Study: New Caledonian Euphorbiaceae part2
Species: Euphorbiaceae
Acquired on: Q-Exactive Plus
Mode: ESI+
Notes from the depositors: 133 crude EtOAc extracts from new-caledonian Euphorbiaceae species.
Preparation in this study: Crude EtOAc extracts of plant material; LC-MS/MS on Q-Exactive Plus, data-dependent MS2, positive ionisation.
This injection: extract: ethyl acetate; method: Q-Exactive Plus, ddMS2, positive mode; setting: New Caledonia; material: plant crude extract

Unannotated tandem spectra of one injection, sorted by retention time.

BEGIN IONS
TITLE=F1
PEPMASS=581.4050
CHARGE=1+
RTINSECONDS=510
109.1024 29
123.1181 47
149.0610 20
169.1027 11
195.1184 15
245.1558 92
267.2133 9
273.1884 9
287.2030 38
315.1982 69
316.2014 11
341.2141 100
342.2174 12
581.4061 39
END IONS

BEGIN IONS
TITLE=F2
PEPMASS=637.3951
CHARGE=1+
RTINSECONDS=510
57.0712 4
71.0869 3
89.0610 9
133.0876 3
309.1851 9
311.2969 26
312.3012 4
337.1802 31
338.1859 5
471.2553 3
496.2651 5
619.3815 32
620.3839 9
637.3893 100
END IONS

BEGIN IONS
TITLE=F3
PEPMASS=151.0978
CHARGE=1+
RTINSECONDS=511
67.0297 6
68.0500 15
69.0453 14
83.0608 12
84.0560 6
97.0763 7
109.0763 18
110.0715 54
110.0833 7
111.0793 68
122.0714 7
124.0869 19
134.0712 13
151.0975 100
END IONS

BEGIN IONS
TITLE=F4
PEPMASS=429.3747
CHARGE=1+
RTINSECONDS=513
57.0708 19
69.0708 27
71.0864 15
81.0707 21
83.0864 35
95.0863 24
97.0656 100
97.1020 14
109.0656 13
109.1020 15
149.0968 15
165.0917 14
177.1281 49
411.3640 18
END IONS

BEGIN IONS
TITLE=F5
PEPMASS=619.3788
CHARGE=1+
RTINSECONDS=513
309.1833 20
328.1994 3
337.1783 60
338.1824 8
619.3745 100
END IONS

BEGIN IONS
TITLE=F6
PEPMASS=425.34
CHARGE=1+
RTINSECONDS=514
55.0550 26
57.0707 19
69.0706 39
81.0705 24
83.0861 100
95.0860 30
97.1017 16
107.0859 19
109.1016 23
121.1015 19
123.1169 17
133.1014 18
135.1169 20
147.1170 13
END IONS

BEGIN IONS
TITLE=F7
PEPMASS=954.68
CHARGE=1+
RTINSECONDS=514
953.2724 1
953.6756 81
954.6788 100
END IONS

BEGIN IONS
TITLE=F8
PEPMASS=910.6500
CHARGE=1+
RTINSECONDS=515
909.6493 86
910.6523 100
END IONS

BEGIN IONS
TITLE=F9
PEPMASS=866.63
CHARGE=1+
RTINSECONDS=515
865.6224 100
866.6260 99
END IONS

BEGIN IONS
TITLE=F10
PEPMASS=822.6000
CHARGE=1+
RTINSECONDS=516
229.9499 1
822.6005 100
END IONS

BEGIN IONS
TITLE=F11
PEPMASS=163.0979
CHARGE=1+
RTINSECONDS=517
54.0347 82
81.0454 70
82.0532 5
95.0610 14
97.0765 5
113.9642 5
120.0560 5
121.0642 8
121.0763 7
122.0717 94
123.0805 8
136.0872 42
140.0821 6
163.0980 100
END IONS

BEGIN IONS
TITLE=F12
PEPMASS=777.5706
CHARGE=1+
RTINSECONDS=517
777.5707 100
END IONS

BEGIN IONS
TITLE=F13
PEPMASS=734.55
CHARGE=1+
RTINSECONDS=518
733.5447 100
734.5483 86
END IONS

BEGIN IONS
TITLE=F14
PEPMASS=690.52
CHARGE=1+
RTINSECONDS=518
689.5190 100
690.5222 78
END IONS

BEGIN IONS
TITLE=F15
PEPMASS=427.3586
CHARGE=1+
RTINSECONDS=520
57.0708 43
69.0707 45
71.0863 45
81.0706 86
83.0863 38
85.1019 35
95.0862 75
109.1018 50
121.1017 32
135.1172 62
137.0601 100
149.1329 34
163.1486 33
427.3580 49
END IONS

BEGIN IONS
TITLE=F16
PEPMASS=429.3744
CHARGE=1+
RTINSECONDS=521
57.0708 51
69.0707 63
71.0863 50
81.0707 96
83.0863 39
85.1019 35
95.0862 100
97.1020 43
107.0862 37
109.1019 43
159.1172 37
175.1123 61
411.3632 57
429.3734 69
END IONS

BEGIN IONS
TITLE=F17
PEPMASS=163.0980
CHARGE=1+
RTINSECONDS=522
54.0346 90
64.0491 6
81.0453 72
95.0608 12
113.9641 7
121.0641 7
121.0764 7
122.0716 100
123.0805 7
136.0871 43
140.0818 6
146.0714 5
163.0979 100
END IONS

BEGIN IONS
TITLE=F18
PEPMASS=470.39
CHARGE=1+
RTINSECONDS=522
171.1171 3
411.3598 2
470.3905 100
END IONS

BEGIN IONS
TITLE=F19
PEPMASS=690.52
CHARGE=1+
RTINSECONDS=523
87.0924 2
690.5222 100
END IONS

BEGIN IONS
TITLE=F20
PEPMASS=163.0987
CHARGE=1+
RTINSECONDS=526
54.0346 88
81.0452 72
82.0531 4
95.0608 13
97.0764 5
113.9640 13
121.0636 9
121.0762 7
122.0715 98
123.0804 7
136.0869 44
140.0818 5
146.0712 5
163.0977 100
END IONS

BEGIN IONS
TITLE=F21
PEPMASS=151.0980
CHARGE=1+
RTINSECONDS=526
67.0297 8
68.0501 14
69.0453 13
83.0609 12
84.0562 6
97.0763 6
109.0765 16
110.0716 54
111.0795 69
122.0714 6
124.0871 18
134.0712 14
135.0918 6
151.0977 100
END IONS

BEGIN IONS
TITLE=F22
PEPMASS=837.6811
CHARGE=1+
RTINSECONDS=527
85.0768 1
553.4119 3
554.4135 1
837.6815 100
END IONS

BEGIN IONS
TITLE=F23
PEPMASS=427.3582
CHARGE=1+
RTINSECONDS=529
55.0550 26
57.0707 15
69.0706 32
71.0862 8
81.0705 9
83.0861 100
84.0894 4
95.0861 6
97.1017 11
109.1016 4
271.2054 4
END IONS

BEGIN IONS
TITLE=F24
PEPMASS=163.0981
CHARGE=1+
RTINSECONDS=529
54.0346 90
81.0453 72
82.0531 4
95.0608 12
97.0765 5
113.9639 14
121.0638 8
121.0763 7
122.0715 100
123.0791 7
136.0870 49
140.0818 6
146.0714 5
163.0978 100
END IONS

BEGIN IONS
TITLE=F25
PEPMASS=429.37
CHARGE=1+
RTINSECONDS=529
55.0550 35
57.0706 62
69.0705 67
71.0861 51
81.0704 39
83.0860 100
85.1016 34
95.0859 49
97.1016 26
109.1015 26
145.1013 22
147.1167 26
165.0910 94
175.1118 25
END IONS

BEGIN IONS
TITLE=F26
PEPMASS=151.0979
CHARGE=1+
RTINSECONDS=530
67.0297 6
68.0501 13
69.0453 11
82.0656 6
83.0609 10
84.0561 6
109.0764 18
110.0716 54
111.0795 75
122.0716 5
124.0871 17
134.0713 12
135.0918 5
151.0977 100
END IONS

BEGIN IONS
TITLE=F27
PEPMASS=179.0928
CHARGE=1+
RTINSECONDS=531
56.0138 34
68.0501 7
95.0608 29
97.0400 21
97.0764 7
110.0716 11
111.0919 6
120.0558 6
136.0870 14
137.0822 100
138.1025 10
161.0823 7
162.1024 8
179.0932 20
END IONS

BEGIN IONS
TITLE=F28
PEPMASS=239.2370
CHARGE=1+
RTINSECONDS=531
55.0550 16
57.0706 100
67.0549 38
69.0705 24
71.0861 60
81.0704 48
83.0860 34
85.0651 4
85.1016 23
89.0602 10
95.0859 78
97.1015 13
109.1014 26
123.1171 7
END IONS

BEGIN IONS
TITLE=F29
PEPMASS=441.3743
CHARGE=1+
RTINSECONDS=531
69.0705 34
81.0704 36
83.0860 27
95.0858 100
107.0859 45
109.1015 89
119.0855 25
121.1013 60
123.1170 47
133.1012 34
135.1167 42
137.1325 44
147.1166 38
149.1319 24
END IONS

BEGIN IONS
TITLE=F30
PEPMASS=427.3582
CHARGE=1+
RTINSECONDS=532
55.0551 32
57.0707 68
69.0707 100
71.0863 69
81.0706 56
83.0862 74
85.1019 43
95.0862 70
97.1017 38
107.0861 37
109.1017 61
121.0653 36
135.1172 36
173.0968 33
END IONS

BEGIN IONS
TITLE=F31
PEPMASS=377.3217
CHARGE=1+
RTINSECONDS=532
55.0551 5
57.0707 18
69.0706 100
81.0705 20
83.0862 24
89.0604 5
95.0861 5
109.1017 7
157.1014 6
183.1172 7
211.1485 4
251.1795 8
252.1870 10
253.1942 5
END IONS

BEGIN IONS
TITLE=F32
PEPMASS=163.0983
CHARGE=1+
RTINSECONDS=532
54.0347 73
81.0454 59
95.0610 12
97.0767 5
113.9642 13
120.0563 4
121.0641 8
121.0766 7
122.0718 89
123.0806 8
136.0873 45
140.0822 6
146.0715 5
163.0981 100
END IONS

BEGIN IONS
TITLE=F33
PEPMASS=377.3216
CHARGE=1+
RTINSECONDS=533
57.0708 17
69.0707 100
70.0740 7
81.0706 18
83.0862 23
95.0862 5
109.1018 6
157.1016 6
183.1173 6
211.1486 4
251.1795 6
252.1871 9
253.1935 6
END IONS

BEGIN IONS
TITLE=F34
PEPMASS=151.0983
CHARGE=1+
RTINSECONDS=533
67.0299 7
68.0503 13
69.0455 12
82.0658 5
83.0611 11
84.0563 7
97.0767 6
109.0767 16
110.0719 52
111.0798 66
124.0874 19
134.0717 15
135.0920 5
151.0981 100
END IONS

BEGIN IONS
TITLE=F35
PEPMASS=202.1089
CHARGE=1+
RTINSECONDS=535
79.0296 5
93.0450 6
120.0558 16
121.0640 5
134.0711 5
161.0821 100
162.0887 6
179.0926 6
202.1089 16
END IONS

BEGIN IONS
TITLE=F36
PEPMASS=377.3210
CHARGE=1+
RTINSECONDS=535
57.0706 29
69.0705 100
71.0862 9
81.0704 19
83.0860 22
89.0602 17
95.0859 6
109.1014 7
121.1013 6
157.1009 7
183.1165 6
211.1481 5
251.1794 8
252.1867 10
END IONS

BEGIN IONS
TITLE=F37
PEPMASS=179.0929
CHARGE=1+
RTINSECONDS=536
56.0138 40
68.0500 7
95.0608 29
97.0400 28
97.0766 9
110.0716 11
112.0874 7
136.0869 20
137.0822 100
138.1023 11
139.0978 6
161.0820 7
162.1024 11
179.0930 22
END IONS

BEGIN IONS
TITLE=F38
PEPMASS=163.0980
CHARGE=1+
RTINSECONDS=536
54.0346 86
81.0452 65
95.0608 13
97.0764 5
113.9639 14
121.0642 7
121.0763 6
122.0715 97
123.0804 7
131.9741 4
136.0869 46
140.0818 6
146.0710 4
163.0977 100
END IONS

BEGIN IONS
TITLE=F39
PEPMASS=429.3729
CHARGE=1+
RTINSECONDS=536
57.0706 55
69.0705 46
71.0861 51
81.0704 36
83.0860 28
85.1016 31
95.0859 49
97.1016 27
109.1015 31
123.1169 22
149.0960 22
159.1169 22
165.0909 100
175.1117 30
END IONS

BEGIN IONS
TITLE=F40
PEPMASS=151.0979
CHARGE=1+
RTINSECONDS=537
67.0297 6
68.0501 12
69.0454 12
83.0609 9
84.0561 7
95.0608 5
97.0763 5
109.0765 16
110.0717 52
111.0795 68
124.0871 18
134.0713 12
135.0918 6
151.0978 100
END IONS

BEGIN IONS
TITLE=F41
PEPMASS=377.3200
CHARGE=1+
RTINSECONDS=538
57.0706 20
67.0548 4
69.0704 100
70.0737 8
81.0703 20
83.0860 24
95.0858 6
109.1014 5
157.1014 5
183.1168 6
251.1786 5
252.1861 9
253.1924 5
END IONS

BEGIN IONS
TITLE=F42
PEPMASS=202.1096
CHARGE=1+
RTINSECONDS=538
79.0300 5
93.0456 6
120.0564 17
134.0721 5
161.0830 100
162.0878 7
179.0934 6
202.1098 16
END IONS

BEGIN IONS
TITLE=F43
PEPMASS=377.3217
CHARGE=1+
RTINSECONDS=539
57.0707 20
69.0706 100
71.0862 6
81.0706 19
83.0862 26
89.0604 10
95.0860 5
109.1014 6
157.1020 6
183.1173 6
199.1483 5
251.1796 7
252.1875 10
253.1947 6
END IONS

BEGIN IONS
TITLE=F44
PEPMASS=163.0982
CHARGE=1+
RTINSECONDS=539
54.0346 79
81.0454 61
82.0532 5
95.0610 13
97.0766 5
113.9641 16
121.0638 6
121.0764 8
122.0716 92
123.0806 7
136.0871 47
140.0819 5
146.0713 6
163.0980 100
END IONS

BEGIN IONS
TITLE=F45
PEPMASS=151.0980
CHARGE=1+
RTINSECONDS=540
67.0297 7
68.0501 13
69.0454 11
82.0657 6
83.0609 9
84.0561 6
97.0766 6
109.0765 18
110.0717 53
111.0795 70
124.0871 17
134.0714 13
135.0916 6
151.0978 100
END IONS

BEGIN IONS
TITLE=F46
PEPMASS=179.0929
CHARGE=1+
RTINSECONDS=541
56.0138 44
68.0500 7
95.0608 29
97.0400 25
97.0764 10
110.0716 14
112.0872 7
120.0560 6
136.0870 17
137.0821 100
138.1024 14
161.0817 7
162.1024 11
179.0931 20
END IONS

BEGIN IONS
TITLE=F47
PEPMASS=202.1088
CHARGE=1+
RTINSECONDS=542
79.0296 4
93.0452 5
120.0559 15
134.0714 5
161.0822 100
162.0883 5
179.0926 6
202.1089 17
END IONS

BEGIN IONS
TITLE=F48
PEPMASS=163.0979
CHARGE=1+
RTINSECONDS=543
54.0345 73
72.9376 5
81.0452 62
95.0607 13
97.0764 5
113.9638 21
121.0636 7
121.0762 7
122.0714 91
123.0802 8
136.0869 48
140.0818 5
146.0711 5
163.0976 100
END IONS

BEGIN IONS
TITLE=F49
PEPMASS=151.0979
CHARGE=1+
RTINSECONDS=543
67.0297 8
68.0501 12
69.0454 10
82.0657 6
83.0609 9
84.0561 8
97.0764 6
109.0765 17
110.0716 52
111.0795 67
124.0870 17
134.0713 12
135.0916 7
151.0977 100
END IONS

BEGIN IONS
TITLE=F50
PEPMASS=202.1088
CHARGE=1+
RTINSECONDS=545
79.0296 5
93.0451 6
120.0557 16
121.0641 4
134.0714 6
161.0821 100
162.0891 6
179.0925 5
202.1087 17
END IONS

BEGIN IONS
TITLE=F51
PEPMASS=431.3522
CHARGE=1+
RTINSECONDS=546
57.0706 29
69.0705 10
71.0861 25
81.0704 9
83.0860 9
85.1016 13
95.0859 10
151.0752 34
165.0546 15
165.0910 19
167.0702 100
189.0909 10
193.0858 14
207.1015 14
END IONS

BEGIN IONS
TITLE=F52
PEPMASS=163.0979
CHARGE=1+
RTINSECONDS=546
54.0345 77
72.9377 5
81.0452 59
95.0608 12
97.0763 6
113.9639 22
121.0636 7
121.0761 6
122.0714 89
123.0803 7
131.9742 4
136.0869 48
146.0712 5
163.0976 100
END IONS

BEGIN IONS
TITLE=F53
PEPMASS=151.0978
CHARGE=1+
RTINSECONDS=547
67.0297 8
68.0501 12
69.0453 12
83.0608 11
84.0561 7
97.0764 5
109.0764 18
110.0716 52
111.0795 68
122.0716 6
124.0870 19
134.0713 14
135.0917 6
151.0977 100
END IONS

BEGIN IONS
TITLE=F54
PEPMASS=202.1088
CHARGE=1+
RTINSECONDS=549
79.0295 5
93.0451 6
120.0557 17
121.0640 4
134.0713 5
161.0821 100
162.0879 7
179.0927 6
202.1086 17
END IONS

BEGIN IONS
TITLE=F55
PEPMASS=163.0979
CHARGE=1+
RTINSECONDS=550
54.0345 91
72.9376 6
81.0452 64
95.0607 13
97.0763 6
113.9638 26
121.0640 6
121.0763 6
122.0714 96
123.0801 9
136.0868 55
140.0817 6
146.0710 6
163.0976 100
END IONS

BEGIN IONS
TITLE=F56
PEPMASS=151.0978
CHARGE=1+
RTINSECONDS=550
67.0297 9
68.0501 11
69.0453 9
82.0656 6
83.0609 10
84.0560 8
95.0608 5
109.0764 17
110.0715 50
111.0794 70
124.0870 18
134.0711 11
135.0916 6
151.0976 100
END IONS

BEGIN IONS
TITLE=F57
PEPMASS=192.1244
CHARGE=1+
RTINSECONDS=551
95.0605 13
109.0762 37
110.0715 46
111.0797 15
112.0872 19
124.0870 16
134.0712 24
148.0865 13
149.0820 43
150.1022 34
151.0979 38
152.1059 22
175.0977 37
192.1239 100
END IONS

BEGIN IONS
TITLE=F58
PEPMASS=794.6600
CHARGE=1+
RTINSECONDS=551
81.0705 1
85.0766 1
107.0860 1
112.0871 1
114.1032 1
509.3835 2
510.3857 1
794.6569 100
END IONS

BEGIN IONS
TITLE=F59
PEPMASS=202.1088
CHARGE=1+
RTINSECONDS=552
79.0295 4
93.0451 5
120.0558 17
121.0643 4
134.0713 5
161.0821 100
162.0893 7
179.0927 7
202.1088 18
END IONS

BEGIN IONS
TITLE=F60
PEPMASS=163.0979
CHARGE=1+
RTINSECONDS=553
54.0346 73
63.9981 5
72.9377 5
81.0452 58
95.0608 12
97.0765 6
113.9639 23
121.0637 7
121.0763 6
122.0715 90
123.0804 7
136.0869 50
146.0712 5
163.0977 100
END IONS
